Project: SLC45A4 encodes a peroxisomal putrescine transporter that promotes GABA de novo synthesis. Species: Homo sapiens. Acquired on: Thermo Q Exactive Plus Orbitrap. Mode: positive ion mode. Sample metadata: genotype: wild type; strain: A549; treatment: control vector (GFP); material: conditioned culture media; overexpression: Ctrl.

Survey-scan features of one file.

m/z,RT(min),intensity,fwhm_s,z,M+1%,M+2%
209.102,15.63,3.8e5,158,1,9,-
106.087,15.63,3.6e5,378,-,-,-
129.139,15.63,1.8e5,12,-,-,-
343.145,15.66,7.9e5,15,2,31,-
270.155,15.66,3.0e5,153,-,-,-
314.181,15.66,2.3e5,155,-,-,-
226.129,15.66,2.3e5,160,-,-,-
208.044,15.69,3.5e5,52,-,-,-
182.102,15.69,2.6e5,145,-,-,-
118.087,15.70,7.5e6,581,1,6,-
130.061,15.70,5.6e5,101,-,-,-
74.097,15.72,1.5e6,606,1,5,-
122.081,15.74,1.7e6,502,-,-,-
142.948,15.74,5.7e5,158,-,-,-
139.050,15.74,3.3e5,169,-,-,-
162.076,15.74,2.0e5,83,-,-,-
252.144,15.75,3.5e5,148,-,-,-
144.040,15.78,2.6e5,77,-,-,-
116.071,15.79,4.3e5,148,-,-,-
90.055,15.81,2.0e5,131,-,-,-
186.062,15.82,3.2e5,31,-,-,-
87.045,15.83,3.9e5,398,-,-,-
104.071,15.84,6.0e5,142,-,-,-
134.081,15.84,3.8e5,129,-,-,-
188.128,15.85,2.4e5,170,-,-,-
148.097,15.85,2.5e5,169,-,-,-
156.077,15.93,4.3e5,97,-,-,-
340.248,16.02,5.3e5,160,1,20,-
217.107,16.02,3.2e5,319,-,-,-
136.062,16.05,4.6e5,551,-,-,-
175.097,16.18,3.0e5,361,-,-,-
313.257,16.18,2.5e5,180,-,-,-
432.280,16.30,2.0e5,317,-,-,-
156.040,16.30,4.6e5,155,-,-,-
88.051,16.50,1.8e6,94,-,-,-
254.160,16.51,1.9e5,418,-,-,-
132.102,16.57,2.7e5,346,-,-,-
300.202,16.68,7.8e5,609,1,14,-
312.253,16.75,1.3e6,346,-,-,-
123.056,16.75,2.7e5,441,-,-,-
144.982,16.76,5.8e5,202,-,-,-
146.980,16.76,2.6e5,198,-,-,-
327.141,16.85,4.2e5,154,-,-,-
131.070,16.89,2.5e5,368,-,-,-
166.107,16.97,4.8e5,587,-,-,-
88.076,17.01,5.2e5,616,-,-,-
220.925,17.09,1.8e5,137,-,-,-
344.228,17.30,5.3e5,605,-,-,-
388.254,17.30,3.2e5,372,-,-,-
133.086,17.31,2.2e5,720,-,-,-
210.134,17.32,3.3e5,610,-,-,-
133.097,17.32,2.9e5,163,-,-,-
151.097,17.32,3.2e6,732,-,-,-
245.150,17.53,2.9e5,68,-,-,-
152.100,17.54,2.3e5,612,-,-,-
212.149,17.64,6.9e5,722,-,-,-
89.060,17.73,3.1e5,637,-,-,-
168.123,17.79,1.4e6,631,-,-,-
272.170,17.79,1.9e5,266,-,-,-
239.128,17.85,5.0e5,153,-,-,-
228.196,17.85,2.7e5,30,-,-,-
100.076,17.87,4.1e5,352,-,-,-
371.316,17.91,7.0e5,8,1,22,-
391.284,17.91,4.3e5,11,-,-,-
163.133,17.92,1.9e5,241,-,-,-
393.298,17.92,2.3e5,8,1,24,-
388.342,17.93,4.7e5,8,1,25,-
189.073,17.93,1.8e5,120,-,-,-
122.097,17.99,1.4e6,67,-,-,-
419.316,17.99,5.0e5,9,1,28,-
138.091,17.99,4.3e5,166,1,9,-
488.395,17.99,2.2e5,8,-,-,-
261.110,17.99,1.9e5,63,-,-,-
447.347,18.08,2.1e5,8,1,33,-
383.204,18.09,9.5e5,103,-,-,-
384.207,18.27,1.9e5,101,-,-,-
680.480,18.37,4.4e5,12,1,46,12
647.459,18.62,5.8e5,13,1,44,-
310.201,19.16,5.6e5,137,-,-,-
203.068,19.18,3.0e5,144,1,9,-
178.123,19.86,3.7e5,76,-,-,-
102.128,20.01,1.3e6,210,-,-,-
116.107,20.01,3.2e5,227,-,-,-
116.144,20.10,2.1e5,83,-,-,-
154.072,20.17,3.9e5,90,-,-,-
88.113,20.51,2.3e6,63,-,-,-
129.102,20.75,4.1e5,64,-,-,-
88.051,20.76,2.3e6,40,-,-,-
115.087,21.35,1.5e6,68,1,6,-
419.275,21.62,1.0e6,97,1,22,-
117.114,21.62,2.0e5,20,-,-,-
176.139,21.63,4.5e5,38,-,-,-
